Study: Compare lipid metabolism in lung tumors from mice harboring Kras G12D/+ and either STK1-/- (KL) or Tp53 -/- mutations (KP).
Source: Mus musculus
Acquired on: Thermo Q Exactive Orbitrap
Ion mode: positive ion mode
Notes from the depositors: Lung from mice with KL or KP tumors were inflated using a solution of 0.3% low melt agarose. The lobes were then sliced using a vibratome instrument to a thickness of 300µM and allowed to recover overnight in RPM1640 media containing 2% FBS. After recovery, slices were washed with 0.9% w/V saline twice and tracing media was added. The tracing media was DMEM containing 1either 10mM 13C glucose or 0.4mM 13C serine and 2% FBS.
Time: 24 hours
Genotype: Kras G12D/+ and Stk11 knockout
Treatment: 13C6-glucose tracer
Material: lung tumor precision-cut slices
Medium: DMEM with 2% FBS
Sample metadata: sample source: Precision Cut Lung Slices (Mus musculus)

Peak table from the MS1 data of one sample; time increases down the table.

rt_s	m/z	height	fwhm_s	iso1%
472	396.347	7.5e5	7	26
472	676.454	1.1e6	17	-
473	417.332	4.6e6	7	25
473	548.371	1.6e6	6	32
473	518.405	8.5e5	6	27
474	341.247	2.0e6	5	25
474	730.465	1.8e6	8	42
474	343.295	1.4e6	37	-
474	441.307	1.3e6	6	17
475	460.279	5.5e6	8	24
475	592.397	1.4e6	6	30
475	462.295	1.4e6	7	-
475	468.308	7.4e5	5	24
476	443.323	3.6e6	6	18
476	355.283	8.4e5	9	23
476	263.237	7.8e5	6	24
477	562.350	8.3e5	9	-
477	606.413	3.1e6	7	34
478	379.284	1.1e6	5	23
478	672.423	2.3e6	13	38
478	371.101	8.5e5	6	24
479	338.341	6.8e6	6	24
479	356.352	9.6e5	6	21
479	327.227	7.6e5	3	19
480	355.339	3.2e6	4	-
480	378.334	1.5e6	5	22
480	506.361	1.6e6	6	29
481	678.434	1.3e6	9	43
481	664.418	8.9e5	8	35
481	564.366	7.5e5	15	36
481	578.345	7.4e5	8	31
482	530.358	1.2e6	5	22
483	508.376	5.4e6	6	29
484	546.353	3.8e6	5	28
485	527.381	3.9e6	6	28
486	632.429	9.9e5	6	-
486	684.396	7.4e5	15	48
487	1295.585	9.1e5	5	83
487	994.592	8.2e5	4	58
487	1016.574	8.0e5	4	57
487	1026.611	8.0e5	4	62
487	697.361	3.7e6	5	35
487	1290.630	2.6e6	4	81
487	669.331	2.3e6	5	37
487	686.357	2.0e6	5	41
487	947.553	1.6e6	4	55
487	972.480	1.0e6	4	119
487	656.808	9.2e5	4	48
488	696.353	3.2e6	6	-
488	902.539	1.2e6	30	58
488	675.260	1.0e6	5	40
488	704.449	9.7e5	9	41
488	581.242	7.7e5	5	33
488	588.366	1.7e6	6	33
489	686.439	3.8e6	5	38
490	608.392	2.4e6	6	30
490	595.504	1.3e6	7	34
491	622.408	5.6e6	7	36
491	625.418	9.5e5	7	30
492	756.481	8.9e5	8	54
492	570.356	8.7e5	6	32
492	644.429	8.1e5	7	40
493	828.503	7.7e5	15	49
494	690.639	7.3e5	7	50
497	580.361	2.1e6	5	32
498	646.443	1.1e6	5	38
498	549.362	2.8e6	6	26
499	1047.734	3.7e6	4	52
499	1050.744	1.2e6	4	50
499	729.647	6.8e6	5	47
499	707.665	3.2e6	5	45
499	562.326	1.2e6	6	33
500	602.381	2.4e6	5	34
501	686.438	4.1e6	6	39
501	733.606	8.1e5	5	39
504	700.455	4.0e6	5	38
504	963.641	2.8e6	5	50
504	504.306	2.7e6	6	26
504	611.499	1.4e6	5	41
504	985.623	8.1e5	5	55
505	680.450	2.5e6	5	37
505	658.444	8.5e5	7	40
505	523.324	2.0e6	6	29
506	669.332	1.6e6	5	31
510	550.387	2.5e6	6	29
511	721.486	1.4e6	6	38
512	716.531	1.4e6	6	44
512	611.500	1.3e6	6	-
514	543.418	2.3e6	5	29
516	678.470	1.3e6	17	38
516	852.539	3.5e6	11	50
517	822.550	7.4e5	7	46
519	674.439	1.0e6	6	37
521	628.397	8.4e5	6	33
522	712.455	2.2e6	7	40
524	884.527	7.8e5	49	-
524	804.539	3.8e6	10	47
524	826.522	1.7e6	9	46
524	850.521	1.5e6	6	47
524	868.532	1.4e6	19	48
524	688.455	1.4e6	6	37
524	892.531	1.2e6	4	51
524	810.526	8.8e5	10	44
526	565.400	1.3e6	6	33
526	807.548	1.3e6	9	36
527	870.548	4.9e6	17	50
527	830.554	3.9e6	8	50
527	788.544	2.2e6	19	45
527	726.470	2.0e6	5	44
527	796.512	1.5e6	9	49
527	860.528	9.0e5	7	49
527	864.560	8.1e5	11	-
527	508.376	3.6e6	6	28
527	844.534	2.5e6	21	46
528	878.538	3.3e6	7	53
528	538.387	1.4e6	5	31
528	888.560	9.7e5	21	55
528	542.412	7.8e5	5	-
528	873.562	7.7e5	16	29
528	508.412	2.2e6	5	31
528	848.562	1.6e6	10	-
529	510.392	6.1e6	5	30
529	862.544	2.1e6	40	46
530	646.408	1.1e6	5	35
530	886.544	1.1e6	57	-
530	672.460	9.6e5	5	40
530	832.569	9.5e5	14	-
532	849.559	1.5e6	10	42
532	820.533	1.3e6	8	45
533	501.371	1.6e6	5	31
534	828.538	7.4e6	15	48
534	610.386	8.2e5	6	37
535	786.527	1.1e6	21	-
537	642.412	1.1e6	6	39
538	629.509	4.1e6	5	38
539	587.475	1.2e6	5	33
539	595.503	1.1e6	5	37
539	611.498	9.3e5	6	-
550	796.532	2.3e6	6	46
550	872.564	1.4e6	39	-
551	573.487	1.7e6	8	39
551	770.496	1.1e6	26	43
551	801.488	1.0e6	6	46
551	812.507	8.8e5	59	-
552	761.496	2.1e6	7	42
552	589.482	7.3e5	7	38
554	813.547	8.4e5	29	-
556	552.402	2.3e6	5	35
557	788.507	1.1e6	25	47
557	635.496	1.1e6	5	41
557	601.491	1.0e6	6	40
557	790.558	4.0e6	19	-
558	752.486	1.9e6	6	48
558	599.503	8.8e5	12	46
559	809.563	1.8e6	8	39
559	793.569	7.3e5	12	-
560	787.511	8.4e5	9	-
560	822.548	1.9e6	10	46
562	766.501	1.1e6	6	45
564	578.418	8.7e5	6	34
566	762.528	5.2e6	8	45
566	765.537	1.6e6	7	38
566	695.629	1.0e6	5	50
567	619.613	4.8e6	4	41
568	816.575	1.9e6	20	-
568	835.579	1.1e6	9	42
569	832.569	4.4e6	11	49
570	595.504	2.1e6	5	40
570	635.497	1.0e6	5	36
571	508.436	1.3e6	6	35
572	830.554	3.5e6	25	47
572	854.553	2.9e6	28	46
572	878.536	8.1e5	8	54
572	702.213	7.5e5	5	57
574	772.549	2.0e6	13	-
574	814.523	7.8e5	48	-
575	858.585	1.5e6	47	-
576	557.209	6.4e6	5	21
576	813.536	1.0e6	7	-
576	810.526	4.3e6	9	45
577	791.553	7.5e6	8	42
578	874.580	1.2e6	31	-
578	742.501	7.5e5	6	43
578	760.512	2.1e6	6	48
579	839.562	8.3e5	33	-
580	770.532	3.9e6	10	46
580	744.517	1.6e6	26	53
580	773.546	9.3e5	14	42
581	823.657	2.2e6	4	57
581	856.569	2.1e6	23	52
582	846.548	7.8e6	7	49
582	870.548	5.2e6	9	47
582	849.558	1.6e6	6	38
582	868.530	1.3e6	7	49
584	671.644	1.5e6	4	49
585	538.423	7.7e5	5	28
585	788.508	9.1e5	17	-
586	786.526	1.7e6	12	47
586	751.558	9.5e5	6	44
586	859.588	7.3e5	48	-
587	766.549	8.0e5	10	-
587	836.542	2.4e6	13	45
588	748.548	2.2e6	8	43
588	817.568	3.1e6	8	-
589	798.564	1.4e6	12	41
589	803.543	3.6e6	4	55
589	606.476	3.3e6	5	38
589	798.587	1.2e6	4	55
590	818.572	1.2e6	8	25
591	764.543	7.4e6	12	45
592	760.512	1.4e6	7	46
592	772.512	9.6e5	20	-
593	818.590	1.1e6	19	-
594	580.433	1.1e6	5	29
596	834.525	7.4e5	18	52
596	746.533	4.5e6	7	43
597	794.532	1.3e6	7	42
598	597.520	7.7e5	5	36
601	834.585	1.5e6	8	49
602	827.708	1.1e6	4	52
602	780.517	7.4e5	37	48
603	620.491	9.2e5	5	38
605	774.564	7.8e6	12	41
605	759.929	7.3e5	6	91
605	510.451	2.4e6	7	36
605	657.234	2.4e6	5	28
605	756.552	2.3e6	8	46
605	777.574	1.9e6	10	39
605	832.569	1.8e6	7	46
606	862.624	1.4e6	6	54
607	521.456	3.1e6	6	35
607	815.550	2.2e6	6	32
607	803.602	8.3e5	6	64
607	583.443	8.3e5	6	-
607	580.433	6.7e6	5	30
607	710.496	8.8e5	7	38
607	524.466	8.5e5	7	35
609	694.501	1.4e6	6	44
609	714.506	8.0e5	9	54
610	697.511	9.3e5	5	45
611	623.644	4.0e6	4	44
611	730.501	1.2e6	8	-
611	748.512	1.0e6	12	44
611	749.542	8.7e5	5	50
612	923.779	5.9e6	49	58
612	822.563	5.2e6	6	47
612	920.769	3.8e6	45	-
612	776.564	1.0e6	12	-
612	973.786	9.2e5	15	-
613	606.449	4.9e6	5	33
613	922.776	1.0e6	43	-
613	609.458	9.7e5	5	36
613	800.579	4.5e6	5	37
613	737.640	1.2e6	8	51
613	782.568	8.5e5	10	52
614	841.567	4.6e6	5	37
614	860.541	2.3e6	5	47
614	545.456	1.5e6	5	39
614	870.754	1.4e6	54	-
614	803.588	1.0e6	5	41
615	820.547	7.4e6	6	50
615	799.566	3.8e6	7	-
615	649.660	2.7e6	3	40
616	796.511	2.0e6	7	46
616	759.621	1.0e6	10	50
618	774.527	1.3e6	9	47
618	740.521	8.3e5	12	48
618	741.466	7.4e5	11	-
619	736.511	3.0e6	8	43
619	550.481	1.3e6	7	35
620	867.516	2.4e6	6	51
620	719.485	1.8e6	9	51
620	831.495	1.7e6	5	60
620	772.511	1.5e6	9	-
620	890.561	7.9e5	5	50
620	849.505	5.8e6	5	46
620	884.542	5.4e6	6	56
621	889.498	1.3e6	6	59
621	775.558	2.2e6	6	40
621	774.554	1.1e6	3	-
621	657.498	8.7e5	6	58
621	659.506	8.1e5	6	61
621	663.518	7.9e5	6	36
621	773.515	7.6e5	8	-
622	536.467	1.2e6	6	-
622	843.517	7.9e5	5	44
622	653.485	2.8e6	6	43
622	650.475	2.4e6	6	42
622	825.506	1.7e6	5	50
623	836.542	3.9e6	6	48
623	860.543	1.9e6	6	52
623	830.553	1.8e6	7	52
623	874.579	1.6e6	8	55
623	783.495	1.4e6	5	60
623	590.480	1.1e6	4	31
623	754.500	1.0e6	12	53
623	752.506	1.0e6	6	-
623	655.492	9.9e5	7	55
623	801.506	4.1e6	5	52
623	819.517	1.8e6	5	53
623	841.498	1.1e6	5	50
623	590.195	7.7e5	4	26
624	547.519	1.2e6	5	42
625	753.506	1.6e6	6	-
625	788.543	1.1e6	12	-
625	852.703	1.0e6	14	59
625	793.500	8.3e5	5	43
625	771.517	8.2e5	5	-
626	992.738	9.8e5	8	-
626	621.487	9.2e5	8	45
626	735.495	8.9e5	5	-
626	841.642	7.8e5	12	47
626	540.503	4.5e6	5	35
626	729.543	1.2e6	5	45
627	767.483	2.3e6	6	45
627	632.464	1.6e6	6	46
628	745.501	5.6e6	6	43
628	874.543	4.1e6	5	50
628	846.548	4.0e6	5	42
628	792.575	3.6e6	10	47
628	857.516	3.0e6	5	48
628	600.497	2.0e6	5	41
628	673.527	1.9e6	6	40
628	576.497	1.7e6	12	36
628	877.553	1.3e6	5	52
628	860.524	9.3e5	4	43
628	879.499	8.4e5	5	54
628	760.585	8.1e5	10	65
628	849.558	7.7e5	5	49
629	812.543	4.7e6	14	-
629	851.521	8.3e5	5	-
629	748.548	4.4e6	7	40
629	725.512	7.9e5	10	42
630	924.781	3.5e6	39	-
631	776.579	6.8e6	7	48
631	594.449	1.2e6	6	33
632	779.589	8.8e5	7	45
632	876.558	9.9e5	5	-
633	718.532	3.4e6	5	34
633	536.515	2.9e6	5	34
633	717.467	2.6e6	5	40
633	538.522	2.5e6	5	32
633	534.508	2.4e6	5	-
633	701.505	2.1e6	4	32
633	540.528	1.6e6	4	26
633	533.505	1.5e6	5	-
633	531.498	1.2e6	5	-
633	542.535	9.0e5	4	39
633	548.555	8.5e5	5	41
633	544.542	8.2e5	5	54
633	723.487	7.8e5	5	44
633	695.485	6.7e6	5	39
633	532.502	2.0e6	5	-
633	530.495	1.5e6	5	-
633	535.512	1.4e6	4	-
633	529.491	1.1e6	5	-
633	546.549	9.5e5	4	53
633	728.565	8.0e5	5	47
634	623.385	1.1e6	5	35
634	860.543	1.1e6	6	52
634	804.553	1.0e6	6	48
634	679.500	2.7e6	14	40
634	680.522	1.4e6	5	44
634	791.482	9.5e5	5	46
635	769.501	4.3e6	5	42
635	826.543	2.1e6	6	49
635	566.454	7.6e5	6	31
635	792.547	7.3e5	5	56
635	777.506	6.9e6	5	39
635	840.574	5.4e6	16	-
635	795.517	3.8e6	5	46
635	759.495	3.5e6	5	38
635	780.516	3.0e6	8	50
635	809.517	2.4e6	6	54
635	817.498	1.2e6	5	53
635	783.524	1.1e6	5	42
635	812.526	1.0e6	6	43
635	720.517	9.1e5	6	50
636	642.436	2.5e6	5	45
636	829.554	1.2e6	6	-
636	647.502	1.2e6	6	46
636	787.605	8.4e5	14	39
636	836.542	2.5e6	6	53
636	813.546	2.3e6	14	-
636	664.602	1.3e6	38	-
636	561.487	1.0e6	5	41
636	786.601	1.0e6	10	-
636	794.532	7.9e5	7	-
637	747.515	2.0e6	9	-
637	764.542	8.4e5	9	43
638	824.579	6.6e6	26	-
638	817.568	4.6e6	7	33
638	793.498	2.6e6	4	46
638	780.552	2.5e6	8	43
638	729.505	2.2e6	5	34
638	711.495	2.2e6	5	38
638	753.505	1.3e6	5	38
638	870.548	9.2e5	5	45
638	762.506	2.3e6	10	43
638	756.516	2.2e6	7	49
